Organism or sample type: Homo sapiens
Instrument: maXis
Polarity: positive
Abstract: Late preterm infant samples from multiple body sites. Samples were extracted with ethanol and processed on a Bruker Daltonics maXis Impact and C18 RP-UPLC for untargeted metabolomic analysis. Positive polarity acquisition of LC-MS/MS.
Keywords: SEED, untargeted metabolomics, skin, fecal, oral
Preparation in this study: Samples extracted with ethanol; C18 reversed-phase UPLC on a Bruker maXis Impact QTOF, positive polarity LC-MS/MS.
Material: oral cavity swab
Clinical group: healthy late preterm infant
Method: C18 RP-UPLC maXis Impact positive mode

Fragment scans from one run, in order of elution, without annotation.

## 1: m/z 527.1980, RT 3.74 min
# top
181.0575
# high
185.0890
# mid
325.1058; 199.0686; 182.0610; 153.0612

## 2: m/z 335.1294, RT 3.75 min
# top
285.0770; 230.0796; 215.0321; 105.0379
# high
267.0656; 197.0202; 181.0461; 179.0094; 163.0354; 150.0694; 149.0659
# mid
286.0797; 268.0715; 249.0559; 225.0742; 216.0332; 207.0626; 160.9969; 145.0222; 106.0412

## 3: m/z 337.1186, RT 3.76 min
# top
285.0757; 230.0790; 215.0325; 197.0197; 105.0374
# high
337.1192; 321.2310; 267.0640; 181.0459; 179.0089; 163.0336; 149.0652
# mid
335.1970; 286.0769; 268.0731; 249.0575; 233.0408; 225.1724; 225.0714; 219.0314; 216.0317; 207.1583; 207.0646; 160.9976; 145.0223; 106.0405; 95.0514

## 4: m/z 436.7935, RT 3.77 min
# top
133.0919; 89.0633
# high
435.2517; 283.0404; 233.0883; 181.0581; 177.1193; 124.0866; 102.0721
# mid
435.2183; 419.2351; 339.1263; 321.1229; 285.0740; 263.0919; 239.0090; 234.0933; 215.0318; 178.1199; 177.0960; 163.0357; 155.1050; 149.0655; 144.0856; 105.0404; 87.0475; 80.0584; 73.0310

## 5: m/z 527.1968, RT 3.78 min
# top
181.0570
# high
185.0889
# mid
325.1067; 199.0690; 182.0607; 153.0614

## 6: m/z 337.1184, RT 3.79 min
# top
337.1184; 321.2307; 285.0758; 230.0798; 215.0316; 105.0384
# high
335.2027; 267.0662; 225.1701; 207.1580; 197.0202; 181.0533; 179.0105; 160.9965; 149.0665
# mid
322.2321; 318.2158; 286.0778; 271.0676; 265.1250; 233.0426; 225.0794; 207.0611; 163.0350; 151.0468; 150.0699; 121.0712; 109.0662

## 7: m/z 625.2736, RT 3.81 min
# top
622.0538
# high
623.0566; 181.0573
# mid
540.0278

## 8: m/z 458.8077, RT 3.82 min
# top
133.0916; 89.0636
# high
251.1719; 233.0880; 177.1197; 102.0721
# mid
457.2513; 247.0704; 232.0831; 221.1479; 181.0546; 155.1063; 149.0656; 146.1006; 144.0821; 134.0949; 124.0862; 120.0861; 111.0781; 90.0676; 87.0473; 86.1007; 80.0574; 73.0312

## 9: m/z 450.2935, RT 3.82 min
# top
133.0915; 89.0636
# high
177.1199; 124.0866; 102.0719; 80.0578; 73.0317
# mid
448.2402; 447.7530; 447.2542; 433.2403; 336.1918; 290.1854; 285.0777; 275.0923; 267.1332; 257.0852; 237.1219; 233.0880; 181.0567; 167.0747; 149.0629; 146.0974; 123.0473; 111.0801; 105.0371; 87.0477; 86.0987

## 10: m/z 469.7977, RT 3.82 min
# top
133.0915; 89.0635
# high
467.2793; 447.2523; 261.1191; 177.1204; 144.0838
# mid
468.2768; 468.2496; 447.7546; 321.1326; 277.1092; 262.1291; 251.0921; 233.0839; 221.1477; 218.1063; 207.0625; 175.1035; 166.0997; 155.1073; 146.1014; 134.0950; 124.0860; 102.0715; 87.0468; 80.0578; 73.0311

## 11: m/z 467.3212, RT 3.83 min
# top
133.0914; 89.0632
# high
465.2940; 465.2607; 447.2515; 277.1096; 251.0904; 233.0854; 177.1190; 166.0942; 144.0821; 120.0862; 102.0717; 80.0583
# mid
365.1677; 306.1656; 271.1427; 261.1146; 240.1227; 221.1451; 218.1096; 196.0944; 155.1049; 154.0555; 131.0893; 124.0867; 87.0503; 84.0473

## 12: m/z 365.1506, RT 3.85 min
# top
365.1514; 251.1369; 215.0318
# high
363.1953; 349.2128; 293.1464; 285.0784; 197.0205; 179.0085
# mid
363.2381; 347.2002; 291.1701; 267.0698; 249.1559; 233.1219; 201.0999; 191.1101; 181.0544; 175.1250; 167.0764; 153.0995; 149.0668; 135.0859; 125.0630; 121.1065; 119.0915; 111.0848; 107.0898

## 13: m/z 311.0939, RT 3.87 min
# top
156.0836
# high
311.0938; 156.0182; 108.0489; 92.0533
# mid
245.1137; 230.0893; 218.0324; 173.0656; 157.0863; 155.0754; 154.0677; 127.0554

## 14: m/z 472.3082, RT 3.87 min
# top
133.0916; 89.0634
# high
469.2882; 233.0887; 177.1203; 155.1068; 124.0877; 102.0724; 87.0486; 80.0575; 73.0332
# mid
470.2981; 470.2635; 469.2248; 287.1040; 285.0762; 267.0671; 265.1552; 263.1016; 261.1229; 221.1490; 159.1097; 151.0808; 149.1004; 146.1017; 136.0817; 131.0789; 90.0686

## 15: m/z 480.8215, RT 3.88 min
# top
177.1197; 133.0916; 89.0634
# high
479.2805; 285.0758; 151.0450
# mid
478.2834; 383.1534; 365.1364; 267.1686; 233.0881; 221.1458; 215.0329; 211.1391; 169.0593; 155.1066; 146.1012; 144.0858; 137.0674; 134.0965; 131.0756; 124.0857; 123.0471; 120.0858; 102.0709; 87.0474; 86.1007; 73.0314

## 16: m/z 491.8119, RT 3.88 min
# top
177.1192; 133.0924; 89.0635
# high
489.2837; 303.1542; 221.1492; 166.0979; 144.0826
# mid
490.2945; 469.2653; 339.1231; 315.2373; 304.1606; 303.0983; 281.1809; 281.1416; 277.1092; 265.1537; 240.1245; 233.0815; 218.1092; 181.0559; 165.0623; 155.1103; 149.0642; 134.0946; 102.0722; 87.0474

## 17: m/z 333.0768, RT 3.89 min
# top
149.0663
# high
105.0382
# mid
150.0699

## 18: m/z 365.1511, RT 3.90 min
# top
365.1504; 251.1378
# high
363.1924; 349.2140; 293.1492; 215.0321; 197.0207; 149.0660
# mid
363.1504; 350.2124; 347.2040; 291.1689; 267.0655; 252.1392; 247.1186; 245.1533; 233.1221; 195.1109; 179.0076; 159.1244; 157.1030; 153.0993; 143.0991; 125.0655; 123.0861; 111.0855; 105.0370; 99.0488

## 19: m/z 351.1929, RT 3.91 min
# top
351.1919; 235.1044
# high
349.2115; 349.1775; 333.2213; 332.2370
# mid
335.2452; 335.2030; 334.2249; 333.1793; 314.2216; 293.1516; 277.1138; 251.1348; 251.0871; 236.1053; 229.1074; 215.0347; 209.0782; 207.0666; 197.0234; 191.1164; 181.0470; 163.0317; 149.0678; 133.0956; 123.0864; 105.0366

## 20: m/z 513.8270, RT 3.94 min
# top
211.1787; 193.1680; 135.1220; 133.0921; 89.0635
# high
305.1478; 233.0894; 221.1415; 181.0605; 177.1199; 175.1547; 166.0950; 144.0845; 137.1016; 127.0439; 124.0851; 123.0864; 109.1070; 103.0435; 102.0710
# mid
512.3259; 511.3141; 303.1366; 191.1483; 146.0997; 145.0560; 119.0912; 87.0481

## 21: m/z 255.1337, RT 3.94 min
# top
149.0667; 105.0382
# high
121.0325
# mid
215.0323; 197.0203; 179.0075; 177.0990; 169.0910; 151.0821; 150.0707; 141.0924; 123.0881; 123.0479; 119.0903; 109.0694; 95.0897; 95.0506; 79.0566

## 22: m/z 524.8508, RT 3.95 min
# top
133.0922; 89.0635
# high
523.2916; 181.0579; 177.1204; 102.0729; 87.0483
# mid
523.2001; 522.2761; 221.1470; 211.1424; 178.1246; 175.1051; 166.0965; 155.1070; 146.1003; 144.0834; 134.0945; 131.0766; 124.0861; 117.0954; 90.0670; 80.0576; 73.0319

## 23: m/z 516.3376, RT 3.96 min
# top
133.0919; 89.0638
# high
318.1842; 305.1497; 211.1807; 193.1685; 177.1198; 124.0861; 102.0725; 73.0317
# mid
514.2863; 514.2611; 513.3009; 306.1509; 249.1233; 233.0865; 178.1266; 175.1558; 155.1062; 151.1541; 151.0457; 146.0994; 137.1023; 135.1223; 134.0958; 109.1058; 87.0491; 80.0570

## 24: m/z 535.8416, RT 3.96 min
# top
177.1195; 133.0922; 89.0638
# high
533.3157; 166.0977; 144.0845; 124.0859
# mid
534.3140; 419.2454; 347.1816; 337.1193; 283.1890; 277.1084; 262.1384; 251.0904; 239.1575; 233.0854; 221.1473; 188.1136; 155.1062; 146.1019; 134.0948; 131.0751; 102.0723; 90.0672; 87.0482; 80.0580

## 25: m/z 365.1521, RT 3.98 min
# top
365.1507; 363.2270
# high
363.2002; 349.2141; 347.1973; 299.0940; 277.1061; 170.1602; 149.1008; 149.0682; 137.1033; 135.0873; 105.0376
# mid
317.1032; 273.1124; 259.0994; 249.1204; 241.0849; 167.0763; 165.0973; 163.0817; 163.0367; 147.0907; 133.0710; 123.0858; 119.0925; 109.0686; 101.0630

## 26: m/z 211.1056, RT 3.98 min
# top
105.0383
# high
149.0663
# mid
106.0414; 95.0539; 77.0417

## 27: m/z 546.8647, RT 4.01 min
# top
337.1189
# high
338.1226; 233.0890; 177.1204; 133.0911; 89.0638
# mid
163.0463

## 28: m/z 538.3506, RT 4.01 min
# top
133.0917; 89.0635
# high
536.3114; 535.3152; 337.1165; 325.1458; 261.1124; 181.0577; 177.1209; 155.1071; 124.0863; 102.0720; 80.0577; 73.0309
# mid
536.3575; 536.2639; 479.2643; 351.2190; 259.0956; 243.0981; 230.0835; 175.1255; 151.0461; 149.0660; 144.0852; 131.0768; 105.0393; 86.0978

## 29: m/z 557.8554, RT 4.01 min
# top
133.0916; 89.0639
# high
277.1090; 198.1935; 177.1199; 151.0455; 144.0830; 124.0855; 102.0717
# mid
555.3677; 555.3109; 555.2104; 349.2120; 349.1717; 261.1083; 259.0954; 221.1495; 211.1435; 188.1117; 181.0583; 166.0998; 155.1117; 149.0656; 146.0997; 134.0961; 111.0815; 87.0482; 80.0588

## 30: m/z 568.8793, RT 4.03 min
# top
133.0919; 89.0636
# high
567.3274; 177.1200; 102.0732
# mid
337.1228; 285.0850; 283.1890; 221.1479; 184.0822; 181.0577; 175.1033; 166.0976; 155.1068; 146.1023; 144.0837; 134.0952; 131.0774; 124.0870; 111.0793; 105.0397; 87.0481; 80.0592; 73.0320

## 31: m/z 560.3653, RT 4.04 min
# top
337.1203; 133.0919; 89.0639
# high
198.1959; 177.1210; 124.0867; 102.0720; 80.0589
# mid
557.3223; 351.1949; 349.2155; 335.2008; 313.1071; 249.1583; 233.0905; 221.1507; 199.1359; 181.0575; 178.1240; 155.1095; 151.0452; 149.0666; 146.1015; 144.0839; 134.0950; 111.0779; 87.0484; 73.0317

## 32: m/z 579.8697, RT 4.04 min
# top
133.0921; 89.0636
# high
267.1675; 221.1492; 177.1208; 166.0967; 144.0840
# mid
578.3566; 577.3525; 366.1565; 365.1520; 338.1240; 337.1210; 268.1728; 243.1580; 209.0905; 188.1133; 181.0596; 178.1250; 175.1048; 155.1074; 134.0953; 124.0867; 117.0967; 102.0719; 87.0482; 80.0571

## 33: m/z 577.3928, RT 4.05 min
# top
365.1527; 133.0919
# high
366.1570; 337.1176; 177.1202; 89.0637
# mid
575.3395; 575.2825; 365.2113; 267.1683; 265.1540; 261.1240; 243.1319; 233.0914; 221.1482; 219.1329; 199.1303; 181.0575; 166.0977; 155.1074; 144.0843; 124.0862; 123.0499; 102.0720; 90.0680; 87.0489

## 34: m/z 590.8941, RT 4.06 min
# top
177.1202; 133.0923; 89.0639
# high
181.0582; 124.0856; 102.0730
# mid
589.3391; 365.1537; 337.1191; 221.1500; 175.1041; 168.1128; 166.0979; 159.1093; 155.1068; 146.1011; 144.0844; 134.0955; 131.0759; 87.0480; 80.0584; 73.0325

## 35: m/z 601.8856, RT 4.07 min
# top
133.0917
# high
221.1473; 177.1205; 166.0984; 144.0834; 89.0638
# mid
599.3959; 407.0767; 365.1534; 337.1171; 265.1749; 210.1262; 188.1125; 178.1208; 155.1066; 146.1027; 134.0953; 124.0858; 102.0724; 87.0481

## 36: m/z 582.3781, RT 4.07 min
# top
133.0920; 89.0635
# high
579.3624; 337.1221; 267.1686; 177.1199; 124.0868; 102.0729
# mid
580.3629; 338.1206; 268.1738; 265.1555; 221.1464; 181.0573; 177.0606; 155.1084; 146.1021; 144.0849; 137.0675; 134.0958; 123.0504; 111.0785; 87.0492; 73.0322

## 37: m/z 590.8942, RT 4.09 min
# top
177.1199; 133.0924; 89.0639
# high
337.1208; 181.0577; 155.1065
# mid
589.3283; 589.2435; 383.2191; 365.1568; 349.2161; 303.1015; 279.1654; 267.1700; 221.1483; 178.1249; 175.1082; 166.1013; 146.0981; 144.0856; 124.0870; 123.0491; 110.0740; 102.0733; 87.0487; 86.1000; 84.9504; 80.0602

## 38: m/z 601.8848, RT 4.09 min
# top
133.0920; 89.0636
# high
177.1201; 102.0733
# mid
599.3967; 599.3341; 599.2849; 457.2065; 439.1939; 407.0756; 391.1903; 365.1544; 337.1218; 291.1684; 261.1205; 221.1484; 188.1141; 181.0584; 166.0968; 159.1083; 155.1083; 144.0823; 143.1128; 134.0953; 131.0763; 124.0882; 87.0472; 80.0588

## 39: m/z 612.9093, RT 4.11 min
# top
133.0922; 89.0642
# high
611.3640; 181.0574; 177.1212; 124.0860
# mid
611.2488; 610.3572; 609.3612; 337.1256; 303.1014; 297.1833; 267.1678; 265.1538; 221.1505; 182.0595; 167.0773; 166.0981; 157.1067; 155.1089; 149.0680; 146.1021; 144.0837; 134.0958; 131.0791; 102.0740; 87.0486; 80.0584

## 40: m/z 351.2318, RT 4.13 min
# top
351.2291
# high
349.2152; 349.1832
# mid
335.2501; 333.2336; 245.1292; 207.1079; 153.0992; 125.0638; 123.0499; 107.0531; 105.0739; 105.0395; 99.0494
# low
301.1111; 239.1475; 233.0851; 203.0731; 165.0989; 163.1163; 149.0644; 145.1064; 135.1204; 135.0864; 124.0827; 123.0835; 109.0715; 107.0881

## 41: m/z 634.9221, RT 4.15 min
# top
133.0914; 89.0634
# high
633.3572; 407.2235; 323.2007; 177.1212
# mid
557.2459; 351.1971; 337.1218; 323.1623; 321.1792; 321.1460; 319.1570; 221.1469; 178.1273; 175.1076; 157.1084; 155.1072; 146.1036; 144.0845; 134.0961; 131.0763; 124.0874; 117.0919; 113.0649; 107.0556; 102.0733; 87.0487

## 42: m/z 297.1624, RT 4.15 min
# top
133.0711; 107.0539
# high
215.0336; 134.0740; 105.0748
# mid
295.2006; 277.1371; 237.1030; 221.2097; 211.0863; 197.0239; 179.0104; 163.1236; 157.1083; 149.1040; 147.0881; 147.0495; 133.1053; 125.0655; 123.0851; 122.1016; 119.0922; 111.0816; 109.0676; 108.0565; 107.0335; 105.0412; 93.0730

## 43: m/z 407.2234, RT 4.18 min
# top
407.2208; 251.1365
# high
405.2422; 405.2069; 293.1505
# mid
389.2129; 291.1694; 265.1571; 252.1428; 245.1547; 237.1707; 233.1270; 227.1394; 215.1388; 203.1010; 191.1185; 167.0765; 165.0997; 155.1135; 149.0681; 147.0850; 125.1017; 123.0857; 123.0520; 111.0846; 107.0554; 105.0372; 95.0552

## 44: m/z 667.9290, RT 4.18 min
# top
133.0926; 89.0639
# high
221.1505; 177.1204; 144.0838; 124.0848
# mid
666.4164; 666.3883; 666.3140; 665.3949; 353.2049; 353.1754; 352.2319; 351.2333; 351.1870; 350.1800; 337.1183; 199.1360; 181.0559; 178.1243; 166.0981; 155.1054; 151.0436; 146.1032; 134.0968; 131.0774; 109.0677; 87.0481

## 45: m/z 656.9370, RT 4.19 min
# top
181.0582
# high
655.3890; 557.2454; 337.1234; 177.1190; 133.0927; 89.0638
# mid
654.4111; 654.3655; 653.3929; 449.2397; 383.2159; 365.2108; 347.1677; 345.1816; 343.1185; 339.1236; 338.1233; 325.1053; 221.1550; 211.1523; 201.1162; 193.0946; 182.0629; 155.1138; 133.0722; 124.0863; 123.0489

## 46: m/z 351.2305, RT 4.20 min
# top
351.2295
# mid
349.2116; 349.1806
# low
332.2029; 285.0773; 247.0961; 215.0333; 207.1502; 207.1064; 195.1118; 194.1292; 193.1402; 161.1048; 159.0897; 153.0983; 151.0812; 149.1027; 149.0673; 145.1079; 137.1017; 135.0877; 125.1008; 125.0628; 123.0856; 123.0492; 109.0711; 105.0730; 105.0386

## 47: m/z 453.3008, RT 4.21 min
# top
453.3012; 451.2843; 451.2530
# mid
450.2738; 450.2444; 436.2840; 435.2998; 435.2593; 433.2733; 337.1718; 335.1640; 279.1725; 247.0987; 233.0866; 227.1373; 215.1345; 183.1108; 178.0932; 177.1233; 163.0797; 159.1223; 139.1184; 135.0821; 133.0911; 125.1023; 123.0864; 105.0392; 89.0650

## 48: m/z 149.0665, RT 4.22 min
# top
105.0397
# high
149.0670; 95.0528; 77.0423
# mid
106.0422

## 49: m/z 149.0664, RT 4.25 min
# top
105.0403
# high
149.0654; 95.0535; 77.0420
# mid
106.0446

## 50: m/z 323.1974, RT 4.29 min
# top
323.1958; 306.2192
# high
321.1820; 307.2220; 278.2241; 138.0621
# mid
321.1486; 219.1500; 215.0321; 196.1368; 195.1327; 194.1248; 175.1205; 166.1321; 163.1187; 163.0835; 152.0766; 149.1003; 147.1259; 142.0663; 139.0859; 131.0908; 125.0664; 119.0921; 111.0833; 105.0737; 99.0485; 91.0571

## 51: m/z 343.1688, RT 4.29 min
# top
163.0823; 105.0378
# mid
293.2240; 193.1679; 193.1286; 189.1351; 184.1794; 167.1161; 165.0997; 164.0867; 155.1134; 151.1198; 149.1023; 135.0849; 133.1069; 127.1166; 125.1008; 123.0856; 121.1050; 111.0860; 109.0703; 107.0894; 106.0409; 105.0734; 99.0489; 97.0676; 95.0525; 91.0569
